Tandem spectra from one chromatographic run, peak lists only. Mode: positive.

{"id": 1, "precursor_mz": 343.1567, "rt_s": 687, "data": [[105.033,41.55],[127.910,3.90],[163.043,2.90],[163.076,100.00],[164.080,12.51],[197.021,2.70],[238.922,2.90],[272.901,2.90],[278.860,3.10],[286.867,3.20],[295.877,3.10],[303.843,3.30],[308.375,2.80],[309.874,3.70]]}

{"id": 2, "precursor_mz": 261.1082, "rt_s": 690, "data": [[105.033,12.27],[136.931,6.70],[156.984,4.02],[178.886,6.03],[191.023,4.69],[211.938,14.28],[221.014,4.69],[238.928,6.25],[239.941,3.57],[243.948,5.36],[258.914,5.13],[261.112,100.00]]}

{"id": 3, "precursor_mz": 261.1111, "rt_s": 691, "data": [[99.082,5.43],[105.032,5.68],[125.094,7.16],[154.938,6.42],[192.874,6.17],[214.928,6.17],[220.903,6.67],[220.980,6.42],[238.910,7.90],[239.002,6.17],[244.887,7.41],[250.036,6.17],[258.922,6.42],[261.110,100.00]]}

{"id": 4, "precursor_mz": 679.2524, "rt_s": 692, "data": [[337.104,55.76],[338.103,8.97],[361.768,8.33],[365.092,8.33],[365.137,100.00],[366.139,38.13],[376.817,12.50],[379.849,10.58],[414.739,7.69],[487.684,9.94],[552.656,9.61],[585.726,8.33],[625.564,7.69],[655.703,7.69]]}

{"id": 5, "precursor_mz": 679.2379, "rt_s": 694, "data": [[77.038,10.77],[113.016,6.63],[149.061,6.63],[246.924,7.73],[337.104,82.62],[338.111,19.89],[365.135,100.00],[365.193,7.18],[366.141,9.12],[367.151,7.46],[424.168,7.46],[458.252,8.56],[599.142,8.84],[616.784,7.46]]}

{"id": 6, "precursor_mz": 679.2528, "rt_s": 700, "data": [[337.101,60.11],[338.105,16.32],[355.314,6.99],[365.133,100.00],[366.125,12.70],[367.152,7.25],[388.852,7.25],[391.858,9.33],[420.819,8.29],[456.000,8.55],[483.508,8.03],[497.977,8.03],[535.416,7.77],[670.743,7.51]]}

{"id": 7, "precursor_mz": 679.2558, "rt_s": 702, "data": [[307.068,9.78],[337.114,57.42],[338.089,11.67],[365.040,8.83],[365.134,100.00],[366.143,22.40],[367.117,13.56],[410.859,7.89],[441.020,10.10],[451.882,8.83],[493.854,8.83],[501.769,8.51],[516.209,7.89],[549.473,10.72]]}

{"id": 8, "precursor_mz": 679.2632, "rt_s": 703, "data": [[85.061,5.32],[285.914,5.73],[337.103,46.41],[338.102,9.41],[365.051,5.52],[365.138,100.00],[366.140,18.20],[367.087,8.18],[367.151,6.75],[498.918,5.32],[518.833,6.13],[574.753,5.11],[582.921,5.93],[645.735,5.32]]}

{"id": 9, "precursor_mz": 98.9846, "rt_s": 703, "data": [[80.975,2.72],[87.004,15.31],[90.950,5.72],[96.011,10.02],[98.984,100.00]]}

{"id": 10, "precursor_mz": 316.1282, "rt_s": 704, "data": [[105.033,11.67],[149.032,4.01],[149.059,100.00],[150.062,11.47],[285.896,2.23]]}

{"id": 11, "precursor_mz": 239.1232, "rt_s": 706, "data": [[105.033,29.00],[117.091,13.26],[123.037,6.90],[151.954,9.12],[153.139,8.56],[163.075,100.00],[171.957,6.63],[178.947,11.05],[188.918,11.60],[190.963,8.84],[192.102,7.46],[205.929,12.99],[211.938,10.22],[212.933,9.12]]}

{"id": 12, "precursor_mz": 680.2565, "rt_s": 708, "data": [[137.134,5.30],[169.995,5.93],[337.102,49.15],[338.101,13.34],[339.109,4.87],[339.325,8.90],[365.135,100.00],[366.137,18.43],[367.132,4.87],[392.135,4.66],[494.263,5.72],[497.318,7.84],[586.763,5.08],[597.816,6.14]]}

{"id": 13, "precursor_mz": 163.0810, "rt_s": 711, "data": [[77.036,10.51],[105.004,8.56],[105.033,100.00],[119.003,7.39],[139.980,8.95]]}

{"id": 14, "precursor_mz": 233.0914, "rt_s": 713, "data": [[105.034,100.00],[123.093,16.36],[169.936,21.82],[179.005,14.55],[184.003,32.72],[188.925,40.92],[192.930,24.55],[193.925,14.55],[209.974,18.18],[211.941,48.19],[213.984,17.28],[215.021,33.65],[216.025,20.01],[219.010,20.91]]}

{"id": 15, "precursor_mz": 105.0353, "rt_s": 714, "data": [[77.041,22.72],[95.031,4.94],[95.049,8.89],[96.056,7.41],[105.033,100.00]]}

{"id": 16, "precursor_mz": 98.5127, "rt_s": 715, "data": [[80.967,100.00],[87.003,92.46],[96.009,57.51]]}

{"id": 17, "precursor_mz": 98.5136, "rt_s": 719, "data": [[87.004,100.00],[95.012,25.00],[96.010,43.97],[97.008,70.69]]}

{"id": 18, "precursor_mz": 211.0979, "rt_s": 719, "data": [[99.048,4.34],[105.033,69.04],[106.038,8.87],[109.098,4.53],[123.044,5.09],[137.047,4.90],[149.059,100.00],[150.063,20.37],[162.008,5.85],[162.897,4.72],[167.017,4.15],[188.009,4.72],[188.925,4.53],[200.893,5.47]]}

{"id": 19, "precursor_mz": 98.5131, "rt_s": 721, "data": [[80.974,49.53],[87.005,69.91],[90.948,35.94],[96.009,100.00],[97.010,26.22]]}

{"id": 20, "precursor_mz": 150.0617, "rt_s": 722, "data": [[105.034,100.00],[106.043,14.84],[122.013,6.91],[126.970,8.70],[132.007,6.39],[138.014,8.70],[145.982,6.91],[146.031,7.93],[150.063,64.98]]}

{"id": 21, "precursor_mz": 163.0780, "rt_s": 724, "data": [[77.041,2.76],[91.058,4.34],[105.034,44.80],[113.958,3.02],[117.974,2.50],[120.966,4.60],[121.058,4.21],[143.186,2.37],[145.053,4.21],[160.032,3.81],[163.075,100.00]]}

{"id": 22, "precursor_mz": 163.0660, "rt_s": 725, "data": [[77.038,8.58],[105.033,100.00],[145.053,9.14],[145.953,4.98],[149.064,6.92],[151.937,4.71]]}

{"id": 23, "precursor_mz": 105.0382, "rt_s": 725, "data": [[77.039,27.18],[95.048,100.00],[96.052,38.29]]}

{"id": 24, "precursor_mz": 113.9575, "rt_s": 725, "data": [[76.931,10.06],[79.055,11.54],[89.950,6.51],[90.947,100.00],[91.950,6.81],[95.083,5.62],[100.943,27.51],[108.957,16.57],[111.980,5.03]]}

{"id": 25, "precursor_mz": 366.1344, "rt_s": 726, "data": [[105.033,8.64],[143.993,10.79],[171.118,6.47],[188.926,6.83],[218.869,7.55],[223.009,6.47],[255.883,9.71],[278.887,16.19],[282.077,10.79],[286.893,16.91],[313.867,11.87],[319.872,10.43],[362.755,7.19],[366.139,100.00]]}

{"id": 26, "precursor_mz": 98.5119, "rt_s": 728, "data": [[87.004,68.35],[90.946,17.99],[96.009,100.00]]}

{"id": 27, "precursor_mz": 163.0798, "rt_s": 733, "data": [[95.047,32.43],[99.042,21.62],[105.031,100.00],[113.961,18.02],[131.087,18.92],[134.957,19.82],[139.984,43.24],[160.056,28.83]]}

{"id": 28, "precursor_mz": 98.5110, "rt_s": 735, "data": [[86.005,8.99],[87.005,100.00],[95.010,6.25],[96.009,73.87]]}

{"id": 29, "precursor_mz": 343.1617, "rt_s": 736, "data": [[91.054,2.76],[105.032,17.87],[106.036,2.67],[107.039,2.76],[142.016,3.06],[149.054,4.15],[163.075,100.00],[164.079,25.37],[205.120,2.76],[214.934,2.76],[250.867,3.26],[279.855,2.76],[283.028,5.13],[311.068,2.76]]}

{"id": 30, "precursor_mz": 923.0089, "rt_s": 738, "data": [[229.919,8.88],[245.936,9.87],[247.931,14.10],[319.931,8.83],[321.931,15.19],[341.937,8.12],[431.943,6.41],[433.944,11.30],[545.963,6.93],[565.963,20.45],[677.977,43.86],[789.990,64.85],[790.990,14.48],[923.014,100.00]]}

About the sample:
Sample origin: Homo sapiens
Instrument: maXis
Material: feces
Title: Danone fermentation study
Tags: fecal, fermentation, fermented foods
Repository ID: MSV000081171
